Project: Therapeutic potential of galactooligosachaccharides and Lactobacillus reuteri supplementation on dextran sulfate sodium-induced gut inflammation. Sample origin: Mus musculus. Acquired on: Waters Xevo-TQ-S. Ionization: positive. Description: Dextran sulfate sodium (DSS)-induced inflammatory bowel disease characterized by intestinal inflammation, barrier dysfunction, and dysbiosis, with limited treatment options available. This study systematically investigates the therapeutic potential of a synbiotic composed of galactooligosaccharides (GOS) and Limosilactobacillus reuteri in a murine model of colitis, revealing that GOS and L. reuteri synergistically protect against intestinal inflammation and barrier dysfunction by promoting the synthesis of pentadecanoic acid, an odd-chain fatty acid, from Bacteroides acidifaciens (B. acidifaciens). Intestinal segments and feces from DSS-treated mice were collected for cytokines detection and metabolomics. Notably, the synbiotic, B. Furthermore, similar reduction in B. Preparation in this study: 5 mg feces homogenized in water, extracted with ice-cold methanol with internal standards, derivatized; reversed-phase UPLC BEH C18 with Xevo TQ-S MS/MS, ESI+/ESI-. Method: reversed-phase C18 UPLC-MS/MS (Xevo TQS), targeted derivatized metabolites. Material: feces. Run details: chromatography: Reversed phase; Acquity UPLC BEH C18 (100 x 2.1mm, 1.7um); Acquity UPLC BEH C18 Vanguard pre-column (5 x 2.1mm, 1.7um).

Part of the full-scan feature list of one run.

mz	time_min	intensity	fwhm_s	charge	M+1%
493.100	4.74	2.0e4	1	-	-
131.900	4.77	1.2e4	2	-	-
493.100	4.79	1.7e4	3	-	-
345.000	4.79	2.0e6	3	-	-
131.900	4.80	1.2e4	3	-	-
340.000	4.82	1.7e6	3	-	-
131.900	4.89	1.5e4	10	-	-
432.010	4.94	2.4e5	2	-	-
402.001	4.95	6.6e5	4	-	-
493.100	4.95	8.0e3	3	-	-
481.100	4.95	2.2e4	3	-	-
532.200	5.01	3.9e5	3	-	-
345.000	5.03	5.8e4	4	-	-
493.100	5.07	2.8e4	2	-	-
481.100	5.07	1.6e4	4	-	-
340.000	5.10	1.8e4	5	-	-
402.001	5.11	4.0e4	4	-	-
432.010	5.13	2.1e5	2	-	-
131.900	5.16	1.1e4	5	-	-
532.200	5.16	3.5e5	4	-	-
432.010	5.17	2.4e5	2	-	-
493.100	5.22	2.8e4	3	-	-
432.010	5.28	2.0e5	1	-	-
